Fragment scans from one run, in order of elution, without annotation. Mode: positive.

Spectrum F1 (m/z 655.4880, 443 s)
strong (>30%): 655.4905
medium (5-30%): 377.3186
weak (<5%): 137.0945 249.0846 281.0951 281.1098 303.2373 317.2028 319.2220 319.2333 337.2785 355.2701 375.2509 375.3203 376.2676 377.2660 378.3264 379.2746 460.9607 555.2980 564.3365 620.4937

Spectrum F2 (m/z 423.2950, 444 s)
strong (>30%): 121.0622 123.1185 151.0772 161.0957 173.0944 185.1347 215.1465 217.1254 266.9994 268.1840 279.1746 281.2041 295.1714 298.2081 300.2094 323.2342 382.1591 391.2981 392.3004 405.3135 405.3297 407.2995

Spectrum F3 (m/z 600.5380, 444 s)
strong (>30%): 282.2823 582.5442
medium (5-30%): 222.0974 264.2678 265.2490 283.2838 300.2893 301.2933 545.4896 560.4988 562.5602 564.5406 565.5432 583.5493 584.5577
weak (<5%): 86.0609 93.0633 318.2963 378.3166 478.2459 564.5103 584.5198

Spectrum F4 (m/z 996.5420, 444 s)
strong (>30%): 620.1740
medium (5-30%): 341.0179 355.0679 588.1489 621.1737
weak (<5%): 355.0525 355.0813 356.0708 371.1090 407.2220 429.0948 502.3109 589.1088 622.1653 622.2141 652.4156

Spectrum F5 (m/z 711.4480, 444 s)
strong (>30%): 334.1250 335.1353 336.1336 377.3236
medium (5-30%): 155.1824 207.0703 251.1808 252.1888 253.1951 254.2333 276.2659 293.2173 294.2307 300.2746 378.3143 378.3290 583.3715 672.3279 678.4109
weak (<5%): 251.1703 651.0566 693.5484

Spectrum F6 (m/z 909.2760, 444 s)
strong (>30%): 281.0491 355.0692 356.0689
medium (5-30%): 207.0370 223.0673 267.0017 268.0026 282.0516 283.0466 312.0457 341.0172 342.0179 357.0652 371.0941 429.0873 430.0923 431.0918 432.0891 586.2922 907.6978
weak (<5%): 149.0429 634.2709

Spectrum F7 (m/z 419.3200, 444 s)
strong (>30%): 118.0546 154.0583 155.0823 159.1095 162.1370 172.0776 187.1176 203.1017 213.1191 213.1661 249.1683 255.2190 265.1567 280.1775 282.1701 291.2087 296.1978 377.2773 379.1603 385.2811 385.3211 392.3051

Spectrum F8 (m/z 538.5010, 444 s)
strong (>30%): 133.0891 284.2899 429.2536 485.3174 538.4969
medium (5-30%): 102.0906 133.0769 261.1469 262.2568 264.2631 267.0063 287.2160 327.1977 327.2215 340.3240 369.1777 402.2750 486.3288 497.3311 499.2649 508.3532 509.3305

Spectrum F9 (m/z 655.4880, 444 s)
strong (>30%): 655.4894
weak (<5%): 69.0327 109.0636 179.0768 205.1642 251.1802 278.0972 283.0414 293.2310 301.2182 303.2311 319.2325 321.1313 323.0920 375.2511 377.2687 377.2951 378.2831 378.3160 421.3655 615.4203 641.4736

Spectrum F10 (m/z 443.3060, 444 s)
strong (>30%): 341.0184 342.0173
medium (5-30%): 73.0448 119.0832 147.0635 149.1010 171.1224 177.0944 179.0704 189.0928 199.1212 243.1025 275.2446 324.9803 337.0322 343.0133 400.9856 411.3310 418.3718 425.3606 429.1000 441.1772

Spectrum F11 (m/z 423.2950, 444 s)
strong (>30%): 203.1094 301.2184
medium (5-30%): 91.0511 97.1015 145.1007 163.1038 171.0836 171.1225 173.0964 187.1171 204.1060 229.1866 238.1697 282.1557 283.1644 298.1821 299.2006 302.2060 343.2586 363.2659 393.3243 407.3328

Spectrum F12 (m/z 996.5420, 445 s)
strong (>30%): 355.0704 620.1757
medium (5-30%): 231.2077 267.0017 281.0480 341.0176 355.1912 356.0715 371.1035 372.0714 429.0931 537.3131 588.1488 618.1954 621.1470 621.1749 621.2469 622.1583 622.1984 716.6456
weak (<5%): 123.1178 750.4377

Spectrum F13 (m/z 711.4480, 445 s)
strong (>30%): 207.0629 334.1259 377.3173 378.3297
medium (5-30%): 147.1158 151.0229 208.0709 253.1985 272.2483 276.2672 293.2351 301.2967 335.1358 336.1285 336.1432 377.3353 379.3228 458.3234 516.4841 671.4514 672.3947 711.4446

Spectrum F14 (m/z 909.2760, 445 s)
strong (>30%): 341.0185 355.0688
medium (5-30%): 207.0319 223.0679 266.9985 267.9912 268.0033 281.0510 282.0511 283.0527 313.0379 342.0165 343.0158 344.0114 356.0567 356.0732 357.0695 371.1013 429.0838 430.0930 431.0939 907.6901

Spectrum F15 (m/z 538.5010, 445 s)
strong (>30%): 89.0567 133.0879 266.2755 272.2556 282.2855 327.2172 429.2613 439.3210 485.3152 486.3107 500.2880 500.3622
medium (5-30%): 69.0714 133.0770 237.2249 284.2762 328.2081 414.8163 457.0507 497.3610 499.3644 509.2661

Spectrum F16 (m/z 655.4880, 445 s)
strong (>30%): 655.4865
medium (5-30%): 337.2758 377.2702 377.3146
weak (<5%): 212.1496 248.0945 253.1829 253.2065 261.1381 278.1093 301.2093 303.2374 304.2420 365.1043 375.2333 378.2616 401.2616 481.3079 593.4279 611.3807 614.4070 653.4747

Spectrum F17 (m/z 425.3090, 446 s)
strong (>30%): 301.2141 301.2273 302.2162 393.3119 407.3323
medium (5-30%): 85.0641 107.0828 113.0632 161.0934 161.1324 171.0816 173.0957 187.1090 199.1490 251.1751 269.1880 299.1921 299.2080 302.2282 353.2811 394.3206 407.3700

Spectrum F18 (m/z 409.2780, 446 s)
strong (>30%): 283.1630 284.1768 285.1778 286.1866
medium (5-30%): 109.1025 124.1254 126.1334 149.1276 156.0852 157.1053 191.1071 226.1230 226.1717 253.1674 265.1579 269.1924 307.1943 361.0779 363.2949 364.2663 375.3143 394.3011

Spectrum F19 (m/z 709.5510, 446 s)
strong (>30%): 252.2321 276.2674 510.4683 511.4685 528.4780 529.4804 530.4894
medium (5-30%): 253.2355 259.2413 260.2474 277.2688 294.2803 348.2893 349.2885 377.3220 482.4695 483.4651 498.4753 499.4749 512.4756 531.4975 546.4832

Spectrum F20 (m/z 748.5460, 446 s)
strong (>30%): 334.1200 377.3171 378.3249
medium (5-30%): 125.1274 252.1984 253.1944 293.2264 333.1824 334.1395 378.2983 379.3259 554.3815 707.4722 717.0412

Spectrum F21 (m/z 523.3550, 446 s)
strong (>30%): 133.0886 152.0686 227.0440 265.2714 266.2721 266.2844 291.0077 327.2006 391.0486 391.2447 402.2398 427.3025 485.3669
medium (5-30%): 120.0804 223.0636 251.1841 283.0406 354.2462 399.2229 434.3445 478.4708 496.4088

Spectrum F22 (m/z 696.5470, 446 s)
strong (>30%): 258.2432 262.2556 266.1908 276.2664 318.1252 355.0621 417.2555 516.4835 517.4807 518.4932 651.4938 696.5546
medium (5-30%): 276.2514 280.2561 327.1968 355.1799 387.2982 476.2984 559.5294 660.5065 665.3278 678.6046

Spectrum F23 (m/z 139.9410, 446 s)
strong (>30%): 98.9572 115.0526 128.0611

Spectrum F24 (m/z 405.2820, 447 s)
strong (>30%): 111.0796 183.1188 193.0980 209.1324 211.1461 221.1319 243.1721 247.1451 251.1671 276.1897 279.1723 280.1859 281.1855 309.2252 335.2419 373.2905 377.2763
medium (5-30%): 97.0651 210.1355 225.1335 261.1644 390.2921

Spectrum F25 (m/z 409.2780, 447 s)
strong (>30%): 82.0717 105.0692 109.0643 121.0666 149.1317 165.0616 173.1014 187.1086 191.1051 211.1422 237.1631 268.1750 269.1876 281.2139 283.2067 284.1740 285.1983 287.2174 307.2087 341.2428 353.2906 369.0612

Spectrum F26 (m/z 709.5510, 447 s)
strong (>30%): 252.2319 276.2692 277.2714 510.4684 511.4709 528.4780
medium (5-30%): 253.2368 259.2425 260.2446 294.2769 318.2787 348.2881 366.3061 482.4698 483.4772 498.4711 499.4690 512.4746 529.4823 530.4869 531.4984 709.5434

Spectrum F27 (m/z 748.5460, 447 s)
strong (>30%): 748.5354
weak (<5%): 332.1666 334.1354 377.3215 377.3354 378.3305

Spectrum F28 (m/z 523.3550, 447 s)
strong (>30%): 131.0755 133.0889 138.1296 226.0931 239.1482 264.2737 265.2848 315.2577 327.1955 399.2113 454.8353 481.3671 482.2861 485.3634 497.2934 497.3309 506.3483
medium (5-30%): 89.0577 214.1325 481.2942 482.2369 483.3776

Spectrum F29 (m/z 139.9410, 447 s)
strong (>30%): 69.3466

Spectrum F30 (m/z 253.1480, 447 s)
strong (>30%): 197.1317 198.1328 237.1698 238.1722
medium (5-30%): 81.0723 93.0761 135.1175 155.0798 156.0824 158.1029 171.1184 172.1200 181.1072 185.1335 186.1369 193.0490 195.1165 210.1391 210.9922 222.1368 237.1487 238.1422

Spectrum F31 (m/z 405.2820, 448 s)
strong (>30%): 187.1123 195.1145 279.1694 281.1896 282.2020 359.2726 373.2935 375.3071 378.2883 405.2878
medium (5-30%): 81.0723 163.1417 172.0837 181.0915 211.1447 213.1270 228.1444 235.1474 247.1442 249.1605 374.2805 376.3100

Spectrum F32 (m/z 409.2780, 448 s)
strong (>30%): 81.0706 97.0655 107.0853 125.1336 133.0997 135.0801 139.0793 147.0750 163.1461 176.1087 187.1127 189.1173 191.1028 201.0155 209.1342 231.1861 269.1890 271.1595 287.1968 337.2860 341.2474 396.3105

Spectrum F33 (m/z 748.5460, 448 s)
strong (>30%): 334.1252 377.3163
medium (5-30%): 330.1255 346.2743

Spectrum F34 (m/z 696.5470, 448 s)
strong (>30%): 145.0983 209.2357 253.1875 277.2645 281.0588 320.0583 371.0992 377.2709 377.3215 378.3310 411.3240 417.2629 439.3291 442.2510 486.2548 486.3728 534.4915 658.4105 658.4407
medium (5-30%): 249.0958 276.2729 319.1309

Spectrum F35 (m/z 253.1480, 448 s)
strong (>30%): 81.0715 172.1217 195.1175 225.1662 234.1135 237.1468 237.1668 238.1679
medium (5-30%): 115.0581 119.0864 143.0869 171.1234 172.0925 173.1361 174.1260 181.1056 183.1115 197.1403 198.1400 210.1408 212.1384 225.1245

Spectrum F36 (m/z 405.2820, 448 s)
strong (>30%): 111.0802 161.0956 187.1163 189.1289 223.1528 251.1454 268.1739 280.1845 373.2916
medium (5-30%): 85.0612 141.0731 213.1292 221.1414 237.1224 251.1788 281.1941 291.2198 303.2184 306.0585 335.2349 375.2964 375.3142

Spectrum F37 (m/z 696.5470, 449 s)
strong (>30%): 257.1329 262.2556 266.2343 300.2797 318.1371 322.1935 377.3131 417.2584 421.3442 465.3640 518.4901 525.4057 607.3503 617.4225 658.4283 659.5410 679.3527 679.6223 681.5264
medium (5-30%): 343.2084 361.2375 506.3752

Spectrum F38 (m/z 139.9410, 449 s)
strong (>30%): 115.0528 116.0577 128.0516 128.0636

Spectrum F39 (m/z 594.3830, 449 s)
strong (>30%): 218.0790 377.3197 378.3244
medium (5-30%): 183.1172 251.1802 253.1948 293.2263 379.3290 594.3917
weak (<5%): 125.1340 219.0805 252.1841 283.2433 294.2303 297.2579 307.2425

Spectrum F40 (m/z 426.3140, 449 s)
strong (>30%): 301.2162
medium (5-30%): 85.0658 113.0598 161.0960 173.0962 175.1120 187.1134 241.1960 251.1811 269.1907 283.2035 299.2000 302.2198 353.2835 393.3157 394.3170 407.3314 408.3353
weak (<5%): 205.1235 270.1910 354.2852 423.3261

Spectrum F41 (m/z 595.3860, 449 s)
strong (>30%): 218.0789 377.3205 378.3229
medium (5-30%): 183.1166 251.1808 252.1864 253.1946 293.2268
weak (<5%): 125.1323 219.0814 254.1972 283.2403 294.2299 297.2591 307.2402 308.2442 379.3252 555.3671

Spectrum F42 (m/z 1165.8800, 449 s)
strong (>30%): 218.0785 377.3203 594.3918 595.3957
medium (5-30%): 293.2297 378.3228
weak (<5%): 219.0814 251.1812 253.1946 379.3274 596.4075

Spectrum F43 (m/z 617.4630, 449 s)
strong (>30%): 377.3198
medium (5-30%): 251.1803 252.1890 253.1930 293.2152 293.2284 294.2282 378.3203 379.3227
weak (<5%): 69.0732 213.1664 239.1680 378.2973 617.4642

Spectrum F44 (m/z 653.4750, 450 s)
strong (>30%): 653.4736
weak (<5%): 317.2101 318.2048 373.2281 373.2475 375.2507 376.3107 377.3209 377.3395 513.2638 516.4233 610.3925 614.5140

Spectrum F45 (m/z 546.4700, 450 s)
strong (>30%): 252.2281 264.2715 323.1413 348.2962 431.3928 509.3574 528.4686
medium (5-30%): 97.1027 156.1005 185.2063 251.1785 276.2558 277.2622 318.2720 319.2740 421.2722 463.3694 504.3555 505.3290 512.3597 529.4717 543.1598

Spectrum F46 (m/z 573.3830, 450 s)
strong (>30%): 262.2523 276.2732 377.3188 449.2674
medium (5-30%): 173.1328 213.1649 235.1026 251.1740 253.1935 275.1163 277.1363 277.1526 278.2796 337.2984 355.1925 378.3107 378.3317 407.2162 447.2487 450.2678 514.5013 535.3077

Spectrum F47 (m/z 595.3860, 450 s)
strong (>30%): 377.3200 378.3229
medium (5-30%): 218.0783 251.1776 252.1833 253.1933 293.2259 595.3915
weak (<5%): 157.0993 183.1164 197.1360 219.0823 254.1958 283.2386 294.2298 307.2386 379.3215 379.3406

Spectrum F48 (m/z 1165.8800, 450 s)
strong (>30%): 377.3196 594.3908 595.3925
medium (5-30%): 218.0782 293.2248 378.3219
weak (<5%): 125.1328 251.1808 253.1932 379.3239 596.4019

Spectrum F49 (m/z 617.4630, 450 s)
strong (>30%): 377.3189 378.3222
medium (5-30%): 107.0850 251.1821 252.1856 253.1919 307.2448
weak (<5%): 92.0593 183.1254 195.1175 199.1465 209.1266 237.1672 251.1675 254.1966 265.1928 293.2303 294.2368 297.2616 379.3308 577.4238 615.4857

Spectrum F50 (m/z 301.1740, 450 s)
strong (>30%): 197.8784 219.1779
medium (5-30%): 133.0974 177.0509 217.8819 218.8861 231.1481 248.1244 251.1948 260.1493 282.0459

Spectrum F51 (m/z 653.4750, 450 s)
strong (>30%): 653.4750
weak (<5%): 317.2050 318.2124 341.0307 375.2578 377.2570 377.3266 378.2853 421.3207 614.5119 615.3853 615.5214 636.6258

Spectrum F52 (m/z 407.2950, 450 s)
strong (>30%): 137.1366 158.1098 162.1328 187.1138 189.1245 199.1526 219.2065 223.1454 225.1385 248.1663 250.1629 268.1457 283.1998 306.1948 307.0901 310.1118 339.2337 368.3956 369.1640 375.2880 375.3055
medium (5-30%): 171.1146

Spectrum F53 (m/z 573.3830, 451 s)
strong (>30%): 276.2688 449.2660 573.3914
medium (5-30%): 235.1729 238.1292 262.2543 263.2531 264.2662 268.1895 289.1363 375.2326 376.3079 377.3129 377.3294 378.3148 394.1915 438.1924 493.2304 504.3164 505.3134 534.2292 534.2551

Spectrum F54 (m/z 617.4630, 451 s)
strong (>30%): 377.3171
medium (5-30%): 183.1160 279.2380 283.2426 287.2646 293.2252 339.2965 349.1501 378.3184 378.3362
weak (<5%): 105.0685 122.1042 148.1210 247.2342 297.2482 335.2224 339.2754 406.3171 474.3814 577.4322 599.5182 617.4597

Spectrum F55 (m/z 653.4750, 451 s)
strong (>30%): 653.4721
weak (<5%): 183.1185 279.1009 279.1172 300.2918 317.2129 373.2254 373.2426 375.2383 375.2643 377.2674 378.2884 611.3743 614.3801 614.5082

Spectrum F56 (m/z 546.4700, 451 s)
strong (>30%): 121.1034 259.2473 276.2628 379.3233 505.3399 515.3705 528.4832 530.4960
medium (5-30%): 163.1481 277.2786 279.2131 294.2677 338.3045 418.3215 447.3633 469.4977 473.2722 504.3602 505.3113 508.2669 508.3589 529.5067

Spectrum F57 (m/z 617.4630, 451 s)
strong (>30%): 377.3175 617.4603
medium (5-30%): 69.0651 184.1217 185.1277 195.1124 251.1741 253.1920 277.1969 283.2459 284.2339 308.2588 333.2449 363.2574 377.2766 378.3084 417.2826 462.2386 495.2581 556.4467 598.4024 615.4982

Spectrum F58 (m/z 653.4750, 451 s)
strong (>30%): 653.4739
medium (5-30%): 317.2077
weak (<5%): 245.0827 249.1569 282.2838 297.2495 318.2172 339.2853 373.2409 375.2570 377.2746 424.7354 613.4250 614.4025 614.5163 615.3947 615.5176 620.4583 651.4359

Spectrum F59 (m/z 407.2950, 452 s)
strong (>30%): 133.1050 171.0776 185.1350 191.1160 193.0949 209.1384 210.1270 215.1569 238.1745 254.2553 257.1572 267.1816 283.1982 291.2151 297.2105 306.1758 362.2820 367.2597 375.3099 378.3156 391.3093 407.2894

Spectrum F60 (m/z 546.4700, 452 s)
strong (>30%): 276.2726 505.3205 507.2645 507.3461 510.4650 546.4734
medium (5-30%): 105.0735 133.1060 161.1343 169.1035 183.0858 209.1104 279.0870 283.0676 310.1795 351.2189 377.3247 443.3317 465.2167 505.1695 505.3484 506.4157

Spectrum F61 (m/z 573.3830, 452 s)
strong (>30%): 236.1619 262.2419 262.2610 263.2564 268.1920 276.2647 277.2033 317.2051 377.3152 385.3358 449.2701 493.2581 514.5034 533.3140 534.2501 553.2548

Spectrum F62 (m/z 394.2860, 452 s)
strong (>30%): 268.1823 269.1871
medium (5-30%): 253.1589 267.1747
weak (<5%): 199.1121 211.1478 215.1429 227.1430 241.1590 251.1799 270.1911 335.2729 375.3034

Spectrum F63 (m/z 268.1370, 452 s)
strong (>30%): 224.1560 253.1588
medium (5-30%): 172.0858 183.1163 197.0985 197.1328 209.1322 211.1438 223.1472 225.1584 226.1621 226.1761 235.1488 240.1501 250.1653 254.1618
weak (<5%): 133.0990 144.0954 185.1329 212.1538 239.1428

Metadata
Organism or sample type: Lecanicillium psalliotae
MS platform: Xevo TQ MS
Study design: Pure cultures of the hyperparasitic fungus Lecanicillium psalliotae were grown on different solid substrates (oats, brown rice, white rice, coffee) to compare their metabolite profiles. Runs include blanks and a pooled QC.
Medium: brown rice
Strain: H35
Project: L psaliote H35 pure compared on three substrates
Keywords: Hyperparasite fungi
Repository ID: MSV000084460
